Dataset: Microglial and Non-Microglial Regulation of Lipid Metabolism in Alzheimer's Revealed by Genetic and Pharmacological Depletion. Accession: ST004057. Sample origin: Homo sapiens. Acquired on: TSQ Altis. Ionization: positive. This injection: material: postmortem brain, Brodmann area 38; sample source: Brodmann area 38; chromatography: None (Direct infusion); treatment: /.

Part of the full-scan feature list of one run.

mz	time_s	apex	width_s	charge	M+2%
922.5	325	4.7e5	13	1	-
638.9	325	4.3e5	33	-	-
630.4	325	3.5e5	35	-	-
822.5	326	5.2e5	14	-	-
722.1	326	3.9e5	10	-	-
827.2	326	3.3e5	19	-	-
734.2	326	3.2e5	9	-	-
630.0	326	3.2e5	19	-	-
864.3	326	3.1e5	16	-	-
729.4	326	2.8e5	34	-	-
903.2	326	2.8e5	25	-	-
944.7	327	8.8e5	11	-	-
661.3	327	4.9e5	9	-	-
663.5	327	4.0e5	10	-	-
662.5	327	3.9e5	28	-	-
641.3	327	3.4e5	36	-	-
659.7	327	3.2e5	19	-	-
915.0	328	1.0e6	3	-	-
913.8	328	9.3e5	11	-	-
698.5	328	3.6e5	12	-	-
703.0	328	3.1e5	10	-	-
857.4	328	2.8e5	6	-	-
640.2	329	3.8e5	18	-	-
647.6	329	3.5e5	20	-	-
633.0	329	3.2e5	27	-	-
634.8	329	3.0e5	20	-	-
718.1	329	2.9e5	3	-	-
668.9	329	2.9e5	6	-	-
628.8	329	2.8e5	21	-	-
616.9	329	2.7e5	6	-	-
847.6	329	5.9e5	22	-	-
691.4	329	5.4e5	11	-	-
674.7	329	4.6e5	6	-	-
805.0	329	3.5e5	3	-	-
879.8	329	2.7e5	19	-	-
823.2	329	2.7e5	9	-	-
611.9	330	4.2e5	8	-	-
960.0	330	4.0e5	14	-	-
673.1	330	3.5e5	10	-	-
958.5	330	3.5e5	22	-	-
616.2	330	2.8e5	5	-	-
677.1	330	2.8e5	14	-	-
754.3	331	8.3e5	3	-	-
758.9	331	7.2e5	8	-	-
976.7	331	4.4e5	6	-	-
975.9	331	3.9e5	4	-	-
996.5	331	3.2e5	46	-	-
635.8	331	3.2e5	14	-	-
700.6	332	9.5e5	6	1	-
675.8	332	4.0e5	14	-	-
605.9	332	3.8e5	18	-	-
933.7	332	2.9e5	51	-	-
943.7	333	7.5e5	3	-	-
665.2	333	5.9e5	9	-	-
942.4	333	5.0e5	7	-	-
748.7	333	4.0e5	287	-	-
847.1	333	3.3e5	6	-	-
636.6	333	3.5e5	22	-	-
827.9	333	2.9e5	6	-	-
688.5	333	2.8e5	30	-	-
609.0	333	2.7e5	6	-	-
777.5	334	1.3e6	4	1	-
703.5	334	3.4e5	22	-	-
670.3	334	3.4e5	12	-	-
903.7	334	3.3e5	31	-	-
668.4	334	3.2e5	312	-	-
727.1	334	3.1e5	14	-	-
651.6	335	7.1e5	10	-	-
732.5	335	5.6e5	18	-	-
728.7	335	3.6e5	15	-	-
638.4	335	3.5e5	15	-	-
834.3	335	3.1e5	6	-	-
608.0	335	3.1e5	11	-	-
915.5	335	3.1e5	5	-	-
836.7	336	4.4e5	34	-	-
983.7	336	3.7e5	8	-	-
660.6	336	3.5e5	10	-	-
642.2	336	3.5e5	21	-	-
835.2	336	3.5e5	5	-	-
657.9	336	2.8e5	11	-	-
705.2	336	2.8e5	17	-	-
827.2	336	2.7e5	14	-	-
714.6	337	3.2e5	34	-	-
615.9	337	3.1e5	10	-	-
743.6	337	7.8e5	18	1	-
869.6	337	4.2e5	18	-	-
870.7	337	3.9e5	14	-	-
624.4	337	3.2e5	323	-	-
890.6	337	2.9e5	24	-	-
893.4	337	2.7e5	26	-	-
669.8	338	9.5e5	4	1	-
669.2	338	8.8e5	3	-	-
752.9	338	6.6e5	6	-	-
773.1	338	3.6e5	5	-	-
664.6	338	3.5e5	22	-	-
671.4	338	3.4e5	8	-	-
886.8	338	3.3e5	38	1	-
888.6	338	3.1e5	33	-	-
665.6	338	2.9e5	14	-	-
941.5	339	4.4e5	16	-	-
940.6	339	3.8e5	26	-	-
677.9	339	3.2e5	34	-	-
807.8	339	3.1e5	5	-	-
820.7	340	8.8e5	6	-	-
821.6	340	7.7e5	20	1	-
698.8	340	3.6e5	4	-	-
828.4	340	3.2e5	10	-	-
838.2	340	3.1e5	5	-	-
730.3	341	4.8e5	30	-	-
717.7	341	4.0e5	29	-	-
910.8	341	2.9e5	18	-	-
846.5	341	7.8e5	3	-	-
667.3	341	5.8e5	20	-	-
896.7	341	3.7e5	15	-	-
852.3	341	2.9e5	6	-	-
862.3	341	2.8e5	14	-	-
611.5	342	4.6e5	7	-	-
750.4	342	4.4e5	7	-	-
854.0	342	3.2e5	8	-	-
657.1	342	2.9e5	22	-	-
882.6	342	2.8e5	6	-	-
643.3	343	7.8e5	4	-	-
645.1	343	7.7e5	9	-	-
654.8	343	3.9e5	52	-	-
647.7	343	3.7e5	19	-	-
746.2	343	3.5e5	12	-	-
661.0	344	5.3e5	13	-	-
660.4	344	4.9e5	22	-	-
724.5	345	1.5e6	8	-	-
925.5	345	3.1e5	15	-	-
858.8	345	2.7e5	37	-	-
836.1	345	2.7e5	12	-	-
618.9	345	6.7e5	6	1	-
691.3	345	5.2e5	7	-	-
621.1	345	5.2e5	43	-	-
751.7	345	4.0e5	4	-	-
919.6	345	4.0e5	22	1	-
633.5	346	5.6e5	13	1	-
709.1	346	4.3e5	21	-	-
703.7	346	3.4e5	12	-	-
708.2	346	3.0e5	16	-	-
857.3	346	2.8e5	15	-	-
713.6	347	1.2e6	3	-	-
917.7	347	5.4e5	5	1	-
916.7	347	3.7e5	17	-	-
699.5	347	3.5e5	10	-	-
618.0	347	3.4e5	33	-	-
715.2	347	3.4e5	11	-	-
640.5	347	3.4e5	55	-	-
636.9	347	3.3e5	8	-	-
993.8	347	3.0e5	15	-	-
859.3	347	3.0e5	10	-	-
716.2	347	2.8e5	8	-	-
777.9	348	5.1e5	12	-	-
617.0	348	3.5e5	31	-	-
670.4	348	3.4e5	26	-	-
909.7	348	2.9e5	34	-	-
999.4	348	2.7e5	11	-	-
601.2	349	5.2e5	56	-	-
674.5	349	5.0e5	22	-	-
862.7	349	4.5e5	9	-	-
704.5	349	4.4e5	9	-	-
675.5	349	3.8e5	8	-	-
861.9	349	3.5e5	20	-	-
661.3	349	3.3e5	5	-	-
672.6	349	3.0e5	13	-	-
934.3	349	2.8e5	18	1	-
747.1	350	7.6e5	5	-	-
746.6	350	5.5e5	47	-	-
744.9	350	5.0e5	20	-	-
625.8	350	4.4e5	33	-	-
750.7	350	3.8e5	14	-	-
905.7	350	3.2e5	5	-	-
897.1	350	3.1e5	8	-	-
662.0	350	2.8e5	3	-	-
624.1	350	2.7e5	14	-	-
748.8	351	4.6e5	33	1	-
728.3	351	4.2e5	80	-	-
721.6	351	4.2e5	5	-	-
966.7	351	3.5e5	14	-	-
721.1	351	3.4e5	37	-	-
869.8	351	3.4e5	16	1	-
910.4	351	2.7e5	10	-	-
678.3	352	3.2e5	35	-	-
963.6	352	2.7e5	22	-	-
667.6	353	5.7e5	5	1	-
898.6	353	4.2e5	54	-	-
638.9	353	4.1e5	6	-	-
900.6	353	3.6e5	38	1	-
649.0	353	3.5e5	18	-	-
809.9	353	3.3e5	5	-	-
616.5	353	3.0e5	18	-	-
703.1	354	4.0e5	6	-	-
687.3	354	3.3e5	3	-	-
666.1	354	3.3e5	17	-	-
604.8	354	3.2e5	10	-	-
831.2	354	3.2e5	7	-	-
622.1	354	3.0e5	34	-	-
629.2	354	3.0e5	29	-	-
987.7	354	2.7e5	39	-	-
